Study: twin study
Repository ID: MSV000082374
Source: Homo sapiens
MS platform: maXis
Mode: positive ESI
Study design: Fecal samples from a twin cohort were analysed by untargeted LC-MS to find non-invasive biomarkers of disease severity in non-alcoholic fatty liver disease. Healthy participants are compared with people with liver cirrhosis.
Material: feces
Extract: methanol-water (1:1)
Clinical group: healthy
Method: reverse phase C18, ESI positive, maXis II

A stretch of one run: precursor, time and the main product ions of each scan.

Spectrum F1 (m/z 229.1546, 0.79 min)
"n","mz","Intensity (%)"
"1","86.0962","35"
"2","91.0567","10"
"3","100.9636","3"
"4","116.0715","30"
"5","116.9791","5"
"6","117.0071","4"
"7","117.0783","6"
"8","145.9264","5"
"9","163.9451","7"
"10","169.0476","7"
"11","187.9377","8"
"12","196.0618","4"
"13","203.0392","6"
"14","211.1066","4"
"15","212.1167","7"
"16","229.1559","100"

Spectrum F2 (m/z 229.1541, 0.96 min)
"n","mz","Intensity (%)"
"1","74.9521","2"
"2","82.0630","3"
"3","86.0971","36"
"4","97.0991","3"
"5","108.9563","2"
"6","116.0720","54"
"7","118.1057","3"
"8","130.0626","3"
"9","158.0484","2"
"10","169.1023","2"
"11","185.0614","4"
"12","200.9913","3"
"13","204.9724","3"
"14","207.1033","3"
"15","209.0765","3"
"16","221.1299","3"
"17","227.1268","5"
"18","229.1559","100"

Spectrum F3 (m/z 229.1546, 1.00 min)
"n","mz","Intensity (%)"
"1","86.0976","37"
"2","116.0356","4"
"3","116.0706","65"
"4","121.0395","4"
"5","159.9697","3"
"6","162.0933","3"
"7","170.0224","4"
"8","174.0387","4"
"9","176.9861","3"
"10","186.9603","3"
"11","187.0917","3"
"12","189.0421","4"
"13","193.1340","3"
"14","203.0508","3"
"15","209.0812","3"
"16","212.0897","6"
"17","227.1478","3"
"18","229.1557","100"

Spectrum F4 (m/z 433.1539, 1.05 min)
"n","mz","Intensity (%)"
"1","83.9862","5"
"2","110.0726","16"
"3","111.0763","10"
"4","123.0548","5"
"5","123.0816","26"
"6","124.0872","36"
"7","167.0616","5"
"8","169.0916","5"
"9","185.1680","5"
"10","204.0717","5"
"11","208.0729","5"
"12","221.1347","6"
"13","249.1361","6"
"14","282.1158","28"
"15","284.1050","8"
"16","316.9791","6"
"17","399.0746","6"
"18","433.1555","100"

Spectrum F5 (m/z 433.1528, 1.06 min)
"n","mz","Intensity (%)"
"1","110.0753","26"
"2","123.0793","27"
"3","124.0881","42"
"4","139.0277","8"
"5","139.1036","10"
"6","191.1083","8"
"7","203.0999","9"
"8","214.0885","8"
"9","221.1389","16"
"10","248.0952","9"
"11","270.1560","10"
"12","282.1148","31"
"13","308.9622","11"
"14","343.0186","12"
"15","369.9622","8"
"16","430.2076","9"
"17","431.1760","9"
"18","433.1539","100"

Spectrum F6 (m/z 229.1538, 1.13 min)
"n","mz","Intensity (%)"
"1","83.0835","5"
"2","86.0951","15"
"3","86.1112","6"
"4","91.0550","4"
"5","116.0715","76"
"6","132.1037","6"
"7","155.0737","4"
"8","179.0186","8"
"9","181.9561","8"
"10","183.0118","7"
"11","190.0371","4"
"12","192.0104","4"
"13","200.1494","5"
"14","207.0505","8"
"15","225.1066","7"
"16","227.0570","5"
"17","227.0944","5"
"18","229.1520","100"

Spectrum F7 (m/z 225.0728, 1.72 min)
"n","mz","Intensity (%)"
"1","136.0976","11"
"2","145.0516","6"
"3","151.0587","6"
"4","158.9762","5"
"5","159.8003","6"
"6","161.9665","9"
"7","162.1384","6"
"8","165.0050","6"
"9","179.1020","5"
"10","181.9196","7"
"11","196.0553","10"
"12","202.9873","11"
"13","223.0922","5"
"14","223.1141","4"
"15","223.1468","4"
"16","225.0733","100"

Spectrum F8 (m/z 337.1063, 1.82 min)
"n","mz","Intensity (%)"
"1","119.0621","7"
"2","121.0781","6"
"3","134.0601","6"
"4","136.0668","4"
"5","204.9475","8"
"6","206.0352","6"
"7","219.0301","4"
"8","237.1241","6"
"9","275.1140","8"
"10","295.1230","6"
"11","314.1443","8"
"12","314.7937","4"
"13","316.1401","8"
"14","317.6611","6"
"15","334.1949","4"
"16","335.1630","6"
"17","335.3091","8"
"18","337.1017","100"

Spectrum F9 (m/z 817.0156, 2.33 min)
"n","mz","Intensity (%)"
"1","136.0745","10"
"2","175.0428","10"
"3","200.0015","12"
"4","203.0405","10"
"5","223.0153","13"
"6","238.9827","10"
"7","240.9840","15"
"8","371.1956","9"
"9","416.0019","11"
"10","417.0081","16"
"11","417.4928","9"
"12","417.9959","12"
"13","418.4975","10"
"14","419.0029","100"
"15","420.0001","14"
"16","420.9985","93"
"17","422.9958","29"
"18","620.6672","12"

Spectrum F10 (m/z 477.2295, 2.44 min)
"n","mz","Intensity (%)"
"1","86.0957","15"
"2","102.0567","7"
"3","115.0883","7"
"4","146.0962","7"
"5","172.0870","6"
"6","175.1211","7"
"7","186.1173","6"
"8","215.0373","6"
"9","216.8122","6"
"10","224.1292","6"
"11","260.0330","6"
"12","265.1194","6"
"13","277.1247","6"
"14","337.2061","6"
"15","433.2295","7"
"16","435.1285","7"
"17","457.8864","6"
"18","477.2284","100"

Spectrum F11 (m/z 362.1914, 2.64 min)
"n","mz","Intensity (%)"
"1","89.0595","18"
"2","122.0619","3"
"3","124.0745","3"
"4","130.0665","6"
"5","133.0841","25"
"6","144.0780","8"
"7","154.0747","3"
"8","166.0897","8"
"9","177.1135","8"
"10","189.0897","3"
"11","207.1030","3"
"12","266.1580","3"
"13","287.1519","3"
"14","316.1424","3"
"15","339.0709","3"
"16","359.6687","4"
"17","360.1979","6"
"18","362.1895","100"

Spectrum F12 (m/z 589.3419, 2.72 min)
"n","mz","Intensity (%)"
"1","89.0604","47"
"2","133.0869","100"
"3","177.1121","28"
"4","178.1273","9"
"5","195.1197","10"
"6","208.0520","11"
"7","243.1166","10"
"8","252.0830","9"
"9","283.1776","14"
"10","294.1428","11"
"11","296.0860","9"
"12","375.1982","9"
"13","381.1461","10"
"14","462.5609","11"
"15","564.3032","10"
"16","586.3159","16"
"17","586.8045","12"
"18","587.3088","11"

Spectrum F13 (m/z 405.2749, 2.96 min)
"n","mz","Intensity (%)"
"1","105.0706","4"
"2","107.0831","4"
"3","122.0574","3"
"4","145.1018","8"
"5","163.1156","5"
"6","164.1227","4"
"7","209.1273","3"
"8","239.1788","4"
"9","249.1978","4"
"10","255.1797","4"
"11","257.1923","10"
"12","272.2118","3"
"13","300.1985","5"
"14","317.2185","5"
"15","335.2293","10"
"16","336.2318","4"
"17","403.2599","100"
"18","405.2758","91"

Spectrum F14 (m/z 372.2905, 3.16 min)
"n","mz","Intensity (%)"
"1","96.0835","15"
"2","101.0605","6"
"3","108.0812","22"
"4","109.0668","4"
"5","122.0939","6"
"6","128.0603","4"
"7","140.0644","6"
"8","155.0759","5"
"9","177.1179","4"
"10","193.1364","6"
"11","197.0892","4"
"12","217.0623","7"
"13","240.0195","4"
"14","248.1339","5"
"15","258.0867","4"
"16","266.1011","5"
"17","306.1259","5"
"18","372.2881","100"

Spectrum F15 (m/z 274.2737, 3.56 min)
"n","mz","Intensity (%)"
"1","88.0765","5"
"2","117.0830","9"
"3","117.9964","10"
"4","134.0094","10"
"5","135.0055","4"
"6","153.1310","7"
"7","174.9893","6"
"8","185.1064","8"
"9","213.1142","13"
"10","223.1100","10"
"11","240.0916","7"
"12","255.2122","5"
"13","256.2628","5"
"14","257.2658","8"
"15","274.2702","100"

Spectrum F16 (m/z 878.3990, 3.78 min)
"n","mz","Intensity (%)"
"1","308.1255","100"
"2","309.1288","16"
"3","310.1413","18"
"4","326.1351","15"
"5","327.1362","3"
"6","593.2634","13"
"7","594.2662","3"

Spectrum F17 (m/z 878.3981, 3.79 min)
"n","mz","Intensity (%)"
"1","308.1263","100"
"2","309.1292","17"
"3","310.1382","20"
"4","311.1440","5"
"5","326.1346","14"
"6","327.1423","4"
"7","593.2642","11"
"8","594.2672","6"

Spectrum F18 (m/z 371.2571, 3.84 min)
"n","mz","Intensity (%)"
"1","95.0752","14"
"2","101.0530","15"
"3","109.0623","13"
"4","119.0866","20"
"5","150.1004","11"
"6","176.1171","14"
"7","201.1524","12"
"8","215.1696","11"
"9","257.1909","18"
"10","287.1617","15"
"11","287.2064","23"
"12","293.2229","13"
"13","296.2111","14"
"14","335.2379","47"
"15","336.2450","20"
"16","353.2495","70"
"17","354.2451","12"
"18","371.2603","100"

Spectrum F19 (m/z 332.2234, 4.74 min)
"n","mz","Intensity (%)"
"1","75.0925","14"
"2","111.1082","11"
"3","127.0132","14"
"4","131.0497","8"
"5","135.0422","100"
"6","136.0465","28"
"7","137.0442","7"
"8","145.0493","13"
"9","149.0569","8"
"10","156.1373","8"
"11","175.0761","9"
"12","207.1399","11"
"13","210.1929","9"
"14","221.0841","10"
"15","240.9161","10"
"16","265.0385","9"
"17","269.0546","7"
"18","332.2228","43"

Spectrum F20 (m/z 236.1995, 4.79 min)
"n","mz","Intensity (%)"
"1","81.0360","13"
"2","81.0689","5"
"3","83.0866","10"
"4","95.0515","14"
"5","95.0858","9"
"6","134.0143","9"
"7","135.1177","14"
"8","175.9814","15"
"9","187.9981","9"
"10","211.9965","10"
"11","229.0146","10"
"12","236.2020","100"

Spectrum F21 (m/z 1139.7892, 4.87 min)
"n","mz","Intensity (%)"
"1","239.1668","7"
"2","354.9793","7"
"3","395.2553","100"
"4","396.2640","34"
"5","396.6748","7"
"6","413.2670","43"
"7","414.2716","18"
"8","415.2617","9"
"9","429.2294","7"
"10","447.2461","13"
"11","448.2458","8"
"12","451.2299","8"
"13","764.3148","7"
"14","764.5040","9"
"15","765.5190","10"
"16","767.5331","45"
"17","768.5168","26"
"18","769.5419","9"

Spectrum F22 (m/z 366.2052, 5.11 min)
"n","mz","Intensity (%)"
"1","98.0603","10"
"2","114.9321","18"
"3","135.0468","16"
"4","161.1343","10"
"5","228.0874","6"
"6","249.0565","12"
"7","250.8779","10"
"8","294.2009","7"
"9","312.0103","10"
"10","322.9177","7"
"11","346.2746","10"
"12","359.0576","8"
"13","366.2072","100"

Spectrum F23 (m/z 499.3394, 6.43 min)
"n","mz","Intensity (%)"
"1","99.0444","3"
"2","154.9987","3"
"3","229.1308","3"
"4","234.0128","3"
"5","237.0997","4"
"6","267.1196","3"
"7","309.1557","3"
"8","335.1543","5"
"9","337.1260","3"
"10","385.2252","3"
"11","429.1716","3"
"12","450.9552","3"
"13","461.3000","3"
"14","479.0211","3"
"15","483.3346","3"
"16","497.2614","3"
"17","497.5746","3"
"18","499.3416","100"

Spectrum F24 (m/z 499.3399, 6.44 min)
"n","mz","Intensity (%)"
"1","98.9840","3"
"2","106.0461","3"
"3","123.0456","3"
"4","125.0026","2"
"5","171.0488","2"
"6","174.9873","3"
"7","179.0677","6"
"8","211.0902","4"
"9","236.0265","3"
"10","238.1194","3"
"11","240.1238","3"
"12","244.1122","3"
"13","313.7887","4"
"14","326.2071","3"
"15","342.1611","4"
"16","463.3129","3"
"17","497.3040","3"
"18","499.3391","100"

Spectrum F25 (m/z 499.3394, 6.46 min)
"n","mz","Intensity (%)"
"1","119.0498","7"
"2","163.0754","4"
"3","197.1540","4"
"4","225.1235","7"
"5","228.0851","11"
"6","233.0629","4"
"7","279.1083","7"
"8","281.2245","13"
"9","337.1989","9"
"10","339.1083","10"
"11","368.0397","7"
"12","389.2659","6"
"13","483.3211","6"
"14","492.3267","4"
"15","497.2708","9"
"16","497.3842","13"
"17","499.3398","100"

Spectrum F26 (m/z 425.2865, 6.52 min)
"n","mz","Intensity (%)"
"1","116.9686","7"
"2","120.0831","7"
"3","121.0280","8"
"4","125.0973","10"
"5","148.0527","7"
"6","154.9997","6"
"7","175.1007","8"
"8","184.9718","8"
"9","213.1113","9"
"10","251.2065","12"
"11","269.2293","6"
"12","337.1951","9"
"13","339.1994","6"
"14","390.3023","8"
"15","396.7670","6"
"16","405.1885","7"
"17","423.2583","13"
"18","425.2873","100"

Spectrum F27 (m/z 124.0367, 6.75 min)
"n","mz","Intensity (%)"
"1","123.0798","20"
"2","123.8869","8"
"3","124.0379","28"
"4","124.0868","100"

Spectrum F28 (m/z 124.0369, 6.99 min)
"n","mz","Intensity (%)"
"1","83.0572","19"
"2","97.0150","23"
"3","124.0371","100"

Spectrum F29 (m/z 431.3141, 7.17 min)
"n","mz","Intensity (%)"
"1","109.0637","9"
"2","111.0789","7"
"3","119.0870","14"
"4","151.0782","4"
"5","159.0462","7"
"6","166.0912","7"
"7","190.9408","5"
"8","209.0769","9"
"9","250.0207","6"
"10","311.8867","4"
"11","431.3125","100"

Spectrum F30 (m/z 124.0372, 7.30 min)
"n","mz","Intensity (%)"
"1","123.0922","16"
"2","124.0383","28"
"3","124.0873","100"

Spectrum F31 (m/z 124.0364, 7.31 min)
"n","mz","Intensity (%)"
"1","116.9696","26"
"2","124.0376","100"

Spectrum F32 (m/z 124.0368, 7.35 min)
"n","mz","Intensity (%)"
"1","97.0727","22"
"2","124.0365","100"

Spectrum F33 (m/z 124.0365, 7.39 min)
"n","mz","Intensity (%)"
"1","120.9979","9"
"2","124.0370","100"

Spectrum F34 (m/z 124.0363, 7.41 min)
"n","mz","Intensity (%)"
"1","97.0083","22"
"2","124.0385","100"

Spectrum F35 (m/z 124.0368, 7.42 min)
"n","mz","Intensity (%)"
"1","116.9644","37"
"2","124.0363","100"

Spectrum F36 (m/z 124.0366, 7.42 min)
"n","mz","Intensity (%)"
"1","97.0092","37"
"2","115.9735","24"
"3","124.0375","100"

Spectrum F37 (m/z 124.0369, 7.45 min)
"n","mz","Intensity (%)"
"1","84.0542","22"
"2","124.0372","100"

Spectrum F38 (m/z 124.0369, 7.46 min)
"n","mz","Intensity (%)"
"1","99.5149","59"
"2","124.0374","100"

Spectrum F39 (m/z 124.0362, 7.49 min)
"n","mz","Intensity (%)"
"1","83.0638","22"
"2","124.0372","100"

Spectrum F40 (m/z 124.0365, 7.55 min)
"n","mz","Intensity (%)"
"1","83.0612","100"
"2","94.0317","58"
"3","97.0278","52"
"4","124.0367","42"

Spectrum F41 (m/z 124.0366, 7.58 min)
"n","mz","Intensity (%)"
"1","83.0629","15"
"2","124.0358","100"

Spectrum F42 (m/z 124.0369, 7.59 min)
"n","mz","Intensity (%)"
"1","83.0607","25"
"2","107.0573","23"
"3","124.0363","100"

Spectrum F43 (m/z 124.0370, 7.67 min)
"n","mz","Intensity (%)"
"1","83.0613","100"
"2","110.0241","36"

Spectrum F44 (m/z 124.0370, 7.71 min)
"n","mz","Intensity (%)"
"1","78.0406","22"
"2","124.0359","100"

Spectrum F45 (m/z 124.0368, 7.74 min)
"n","mz","Intensity (%)"
"1","83.0589","56"
"2","124.0338","100"

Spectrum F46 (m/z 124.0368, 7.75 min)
"n","mz","Intensity (%)"
"1","123.0800","4"
"2","124.0381","31"
"3","124.0849","100"

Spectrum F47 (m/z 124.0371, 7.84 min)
"n","mz","Intensity (%)"
"1","82.9435","12"
"2","107.0560","29"
"3","124.0366","100"

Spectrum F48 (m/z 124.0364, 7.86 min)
"n","mz","Intensity (%)"
"1","112.0408","22"
"2","124.0348","100"

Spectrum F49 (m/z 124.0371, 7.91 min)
"n","mz","Intensity (%)"
"1","123.0434","10"
"2","123.0784","6"
"3","124.0359","41"
"4","124.0869","100"

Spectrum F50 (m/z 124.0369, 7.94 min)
"n","mz","Intensity (%)"
"1","123.0786","16"
"2","123.0982","13"
"3","124.0365","26"
"4","124.0870","100"

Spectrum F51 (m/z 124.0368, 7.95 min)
"n","mz","Intensity (%)"
"1","107.0681","11"
"2","124.0377","100"

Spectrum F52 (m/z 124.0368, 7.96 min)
"n","mz","Intensity (%)"
"1","83.0597","100"
"2","124.0391","94"

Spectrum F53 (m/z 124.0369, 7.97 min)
"n","mz","Intensity (%)"
"1","122.6664","4"
"2","123.0921","11"
"3","124.0382","32"
"4","124.0867","100"

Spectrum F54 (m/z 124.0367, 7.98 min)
"n","mz","Intensity (%)"
"1","83.0590","56"
"2","124.0371","100"

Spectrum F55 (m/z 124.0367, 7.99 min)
"n","mz","Intensity (%)"
"1","83.0611","17"
"2","124.0372","100"

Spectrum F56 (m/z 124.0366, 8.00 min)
"n","mz","Intensity (%)"
"1","83.0523","28"
"2","124.0353","100"

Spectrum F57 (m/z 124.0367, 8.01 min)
"n","mz","Intensity (%)"
"1","115.9640","28"
"2","124.0367","100"

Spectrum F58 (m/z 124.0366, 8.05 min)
"n","mz","Intensity (%)"
"1","115.9624","26"
"2","124.0370","100"

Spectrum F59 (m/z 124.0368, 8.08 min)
"n","mz","Intensity (%)"
"1","107.0630","12"
"2","124.0357","100"

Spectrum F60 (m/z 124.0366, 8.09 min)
"n","mz","Intensity (%)"
"1","123.8893","5"
"2","124.0380","32"
"3","124.0855","100"
